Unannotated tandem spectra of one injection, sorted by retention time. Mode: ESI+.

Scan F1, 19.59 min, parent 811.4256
413.207 <999>
214.110 <305>
414.210 <261>
190.086 <160>
381.181 <158>
395.196 <125>
396.203 <124>
267.149 <82>
200.094 <64>
253.133 <56>
397.209 <44>
415.217 <42>
215.114 <40>
382.185 <37>
254.140 <28>
365.186 <28>
174.091 <26>
108.081 <25>
224.127 <24>

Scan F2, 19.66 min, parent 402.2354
400.231 <999>
174.091 <385>
175.095 <351>
239.147 <119>
227.147 <113>
110.096 <96>
226.144 <89>
238.144 <84>
402.236 <75>
111.100 <51>
176.097 <49>
368.204 <47>
329.157 <42>
129.054 <38>
159.068 <36>
160.072 <32>
75.044 <32>
201.110 <31>
84.081 <31>
115.039 <31>
240.150 <30>
228.150 <27>
369.208 <25>
200.106 <24>
189.110 <22>
168.102 <22>

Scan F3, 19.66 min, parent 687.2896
399.228 <999>
687.291 <954>
174.091 <558>
226.144 <284>
400.231 <265>
238.144 <261>
110.096 <164>
200.107 <93>
175.095 <80>
367.201 <67>
129.055 <60>
202.123 <49>
227.148 <38>
168.102 <32>
194.118 <32>
115.039 <31>
159.068 <31>
239.147 <27>
401.236 <27>
214.111 <26>
171.102 <24>
368.205 <23>
238.166 <21>

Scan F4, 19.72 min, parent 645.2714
645.272 <999>
429.173 <250>
455.190 <95>
430.177 <46>
155.070 <45>
217.107 <28>
456.195 <28>
111.044 <20>
173.081 <16>
432.860 <15>
518.306 <14>
427.438 <13>
83.049 <12>
106.877 <11>
72.008 <11>
61.942 <10>

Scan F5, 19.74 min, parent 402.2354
400.231 <999>
174.091 <359>
175.095 <348>
239.147 <121>
227.147 <117>
110.097 <90>
226.144 <86>
402.237 <79>
238.144 <79>
176.098 <60>
368.205 <48>
111.100 <43>
329.157 <39>
129.055 <38>
115.039 <36>
159.068 <34>
228.149 <34>
240.151 <33>
75.044 <32>
369.209 <29>
201.111 <27>
200.106 <27>
84.081 <26>
160.073 <26>

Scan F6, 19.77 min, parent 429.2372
281.165 <999>
429.239 <987>
282.168 <212>
251.117 <48>
387.190 <47>
265.134 <46>
238.144 <43>
266.141 <41>
397.212 <30>
182.117 <28>
174.091 <26>
252.137 <26>
355.201 <24>
413.209 <22>
279.149 <22>

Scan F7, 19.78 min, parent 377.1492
377.149 <999>
362.125 <194>
361.118 <147>
363.132 <91>
347.102 <60>
301.097 <29>
348.107 <29>
349.116 <19>
375.133 <17>
333.085 <13>
345.121 <13>
364.138 <12>
335.102 <10>
332.078 <9>
286.073 <9>
302.105 <9>
303.112 <8>
320.080 <8>
346.157 <8>
333.122 <7>
329.092 <7>
330.100 <6>
347.140 <5>
334.094 <5>

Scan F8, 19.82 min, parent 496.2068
496.206 <999>
420.192 <811>
305.164 <749>
376.202 <504>
421.194 <253>
464.183 <216>
306.167 <191>
377.205 <166>
374.186 <133>
321.159 <123>
333.158 <80>
360.171 <70>
404.161 <64>
465.185 <64>
332.138 <56>
279.149 <51>
361.174 <48>
303.150 <46>
435.189 <44>
174.090 <41>
422.193 <36>
405.164 <36>
321.125 <35>
437.204 <30>
218.081 <29>
375.190 <28>
346.152 <28>
89.060 <27>

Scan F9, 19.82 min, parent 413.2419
214.110 <999>
381.181 <361>
383.196 <219>
397.211 <202>
190.086 <154>
396.203 <146>
395.196 <123>
253.133 <116>
269.165 <109>
200.093 <108>
267.149 <104>
382.183 <100>
215.113 <88>
174.091 <74>
227.117 <68>
199.086 <53>
254.140 <50>
311.137 <42>
398.220 <42>
186.091 <40>
367.163 <40>
281.165 <39>
365.185 <38>
295.108 <37>
110.097 <36>
239.119 <36>
341.149 <36>
327.133 <34>

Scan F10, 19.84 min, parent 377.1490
377.149 <999>
362.126 <204>
347.102 <86>
363.129 <53>
348.108 <37>
333.085 <21>
345.123 <19>
335.102 <13>
332.077 <12>
320.078 <11>
334.093 <9>

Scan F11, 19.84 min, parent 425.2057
425.207 <999>
309.159 <457>
267.113 <148>
310.163 <116>
393.182 <65>
281.164 <61>
255.113 <50>
279.150 <36>
227.117 <34>
268.116 <29>
397.214 <28>
294.135 <27>
293.128 <26>
377.149 <22>
75.044 <21>
295.144 <21>
279.113 <20>
174.091 <19>
394.185 <19>
363.134 <18>
297.159 <16>
381.181 <16>
409.176 <15>
280.155 <12>
398.216 <12>
265.134 <11>
395.155 <11>
341.150 <10>

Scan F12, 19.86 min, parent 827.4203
415.222 <999>
214.110 <436>
383.196 <166>
416.226 <156>
397.212 <144>
413.207 <138>
269.165 <89>
190.086 <85>
215.114 <64>
381.180 <63>
414.211 <57>
398.217 <48>
174.091 <38>
110.096 <31>
253.133 <25>
384.199 <25>
396.203 <24>
281.165 <23>
382.184 <21>
227.117 <21>

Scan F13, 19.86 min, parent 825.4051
415.222 <999>
214.110 <737>
413.207 <671>
381.181 <229>
414.210 <166>
383.196 <148>
397.211 <135>
190.086 <109>
396.204 <93>
269.165 <88>
253.134 <67>
395.197 <67>
215.113 <58>
267.150 <56>
382.185 <54>
200.093 <52>
174.091 <40>
227.117 <38>
254.139 <32>
398.221 <28>
367.165 <27>
110.097 <27>
327.132 <26>
186.092 <25>
199.085 <23>
341.148 <23>
281.164 <23>
311.139 <22>

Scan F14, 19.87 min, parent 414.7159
214.110 <999>
383.196 <352>
397.212 <260>
413.204 <233>
190.086 <226>
269.165 <204>
398.218 <156>
381.181 <155>
215.113 <153>
384.200 <106>
227.118 <75>
174.091 <72>
110.097 <66>
396.203 <63>
281.165 <62>
253.133 <60>
200.092 <54>
255.149 <54>
382.187 <53>
267.150 <50>
395.196 <48>
186.091 <48>
199.087 <47>
295.107 <47>
311.139 <45>
341.150 <41>
327.133 <39>
270.168 <35>

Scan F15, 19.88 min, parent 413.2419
214.110 <999>
383.196 <380>
397.212 <294>
381.181 <210>
190.086 <199>
269.165 <178>
396.202 <110>
110.097 <74>
186.091 <70>
227.117 <68>
174.092 <68>
395.194 <67>
215.112 <65>
398.221 <61>
267.150 <59>
200.094 <54>
405.208 <53>
253.134 <52>
382.185 <51>
405.710 <50>
367.204 <46>
199.087 <41>
255.149 <41>
295.108 <40>
311.137 <40>
341.149 <39>
281.164 <36>
327.134 <34>

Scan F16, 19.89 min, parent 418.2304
416.226 <999>
215.113 <406>
214.110 <299>
384.199 <270>
398.215 <214>
399.219 <144>
385.202 <130>
270.168 <124>
190.086 <105>
191.090 <94>
418.231 <88>
216.116 <75>
269.164 <54>
110.097 <46>
282.168 <44>
174.091 <41>
175.095 <40>
187.095 <34>
400.225 <31>
200.091 <31>
256.152 <31>
228.121 <30>
186.091 <30>
271.172 <30>
383.193 <29>
312.141 <28>
328.137 <28>
296.110 <27>

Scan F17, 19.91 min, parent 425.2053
425.208 <999>
309.159 <487>
267.112 <133>
310.162 <90>
393.181 <70>
214.110 <69>
281.165 <51>
255.112 <48>
279.150 <46>
397.213 <35>
293.129 <35>
394.187 <35>
174.092 <27>
227.118 <25>
268.117 <25>
195.065 <23>
75.044 <21>
379.165 <21>
280.156 <20>
297.160 <20>
381.181 <19>
158.060 <19>
409.177 <19>
186.092 <18>
295.145 <17>
363.133 <17>
305.129 <16>
309.126 <16>

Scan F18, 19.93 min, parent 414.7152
214.110 <999>
383.196 <340>
397.211 <294>
190.086 <248>
269.165 <191>
215.113 <177>
413.199 <166>
398.217 <159>
405.210 <144>
405.711 <108>
381.181 <103>
384.197 <94>
414.715 <92>
396.202 <89>
174.091 <85>
110.096 <84>
396.706 <83>
347.186 <76>
186.091 <76>
281.165 <71>
253.134 <68>
347.687 <67>
227.117 <62>
200.095 <61>
382.186 <52>
199.086 <52>
255.148 <49>
175.063 <47>

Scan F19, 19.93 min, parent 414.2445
214.110 <999>
383.197 <421>
397.211 <317>
190.086 <222>
405.208 <222>
269.165 <218>
398.217 <125>
174.091 <119>
381.181 <115>
110.097 <107>
396.203 <105>
215.114 <89>
227.118 <82>
384.199 <80>
281.165 <72>
405.712 <71>
186.091 <66>
311.139 <61>
347.187 <57>
253.134 <57>
255.149 <49>
199.087 <49>
369.181 <47>
162.092 <46>
338.181 <45>
320.161 <45>
382.186 <42>
224.129 <38>

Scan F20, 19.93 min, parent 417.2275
415.222 <999>
214.110 <646>
383.196 <263>
215.113 <249>
190.086 <210>
398.216 <206>
384.199 <192>
397.212 <180>
417.229 <177>
269.165 <159>
270.168 <87>
110.097 <75>
399.221 <68>
174.091 <64>
281.163 <53>
186.092 <49>
191.090 <47>
200.093 <43>
311.138 <38>
255.149 <34>
158.059 <32>
199.086 <31>
175.063 <30>
227.118 <30>
328.137 <30>
385.203 <30>
381.180 <29>
295.108 <29>

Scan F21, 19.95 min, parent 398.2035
396.200 <999>
174.091 <683>
226.144 <205>
238.143 <200>
228.121 <186>
227.118 <137>
110.096 <126>
398.207 <115>
280.152 <113>
380.169 <102>
367.201 <79>
175.095 <61>
381.172 <61>
328.154 <58>
129.054 <55>
200.107 <45>
159.068 <43>
279.150 <42>
229.123 <42>
168.102 <33>
186.091 <33>
75.044 <32>
194.118 <32>
160.075 <32>
188.107 <30>
115.039 <29>
84.081 <28>
212.091 <25>

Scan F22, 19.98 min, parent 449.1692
449.171 <999>
333.123 <964>
334.126 <239>
304.084 <91>
417.144 <90>
305.128 <61>
305.089 <35>
418.147 <32>
335.129 <27>
276.090 <23>

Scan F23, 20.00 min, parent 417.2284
415.222 <999>
214.110 <734>
215.113 <306>
383.196 <281>
190.086 <238>
417.229 <232>
397.212 <212>
384.199 <200>
398.216 <194>
269.165 <158>
270.168 <99>
110.096 <82>
174.091 <80>
191.089 <71>
399.221 <60>
227.118 <56>
281.165 <56>
406.215 <55>
199.086 <47>
351.170 <46>
186.091 <44>
282.168 <42>
162.091 <39>
406.715 <37>
311.140 <37>
379.200 <37>
255.149 <36>
367.199 <36>

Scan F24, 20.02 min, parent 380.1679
380.168 <999>
363.133 <744>
364.138 <362>
349.118 <278>
378.154 <146>
350.120 <74>
365.142 <72>
335.101 <40>
333.086 <31>
351.125 <21>
334.092 <17>

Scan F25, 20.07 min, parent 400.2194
398.215 <999>
174.091 <619>
175.095 <377>
226.145 <84>
201.110 <84>
200.107 <79>
238.144 <77>
224.128 <64>
225.131 <57>
237.131 <50>
176.097 <49>
159.068 <48>
110.096 <47>
75.044 <45>
329.158 <45>
160.074 <43>
108.081 <39>
236.128 <36>
367.200 <35>
126.092 <35>
129.055 <34>
56.050 <33>
186.091 <33>
95.049 <30>
211.115 <30>
213.111 <29>
366.190 <29>
109.065 <28>

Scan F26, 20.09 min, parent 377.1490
377.149 <999>
362.126 <173>
363.132 <154>
347.103 <62>
349.117 <42>
348.107 <32>
364.139 <26>
333.087 <25>
335.102 <15>
345.124 <14>
320.078 <8>
334.094 <8>
332.078 <7>
361.117 <7>
317.130 <6>
330.102 <5>

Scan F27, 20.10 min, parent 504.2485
504.249 <999>
334.155 <223>
335.157 <51>
209.107 <35>
419.194 <35>
210.114 <32>
388.201 <32>
235.123 <24>
236.127 <24>
389.207 <16>
319.142 <14>
249.139 <13>
133.086 <13>
107.967 <13>
181.089 <12>
388.739 <12>
395.199 <11>
69.100 <10>
277.097 <9>
75.109 <9>

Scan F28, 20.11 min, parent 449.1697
449.171 <999>
333.123 <986>
334.126 <236>
304.084 <86>
417.144 <84>
305.128 <61>
276.089 <39>
418.147 <32>
305.089 <24>
335.130 <24>

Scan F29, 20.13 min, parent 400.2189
398.215 <999>
174.091 <425>
175.095 <300>
200.107 <60>
201.111 <58>
225.131 <55>
224.128 <48>
176.097 <44>
237.131 <43>
108.081 <35>
159.068 <35>
226.146 <34>
160.074 <32>
236.128 <32>
238.144 <31>
75.044 <29>
126.091 <29>
210.112 <28>
213.110 <26>
211.116 <26>
329.156 <23>
230.137 <23>
366.190 <23>
56.050 <23>
186.091 <22>
109.065 <20>
110.096 <20>

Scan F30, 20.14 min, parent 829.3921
397.212 <999>
174.091 <244>
398.215 <205>
224.128 <65>
236.128 <46>
200.107 <43>
399.223 <31>
210.112 <29>
175.095 <23>
328.153 <22>
229.133 <20>

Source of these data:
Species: Mitragyna speciosa
MS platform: Q Exactive Plus
Method: positive mode, Q Exactive Plus
Material: leaf
Strain: red vein
Project: Mitragyna speciosa alkaloid fraction from MeOH crude extract
Tags: Natural Product
Accession: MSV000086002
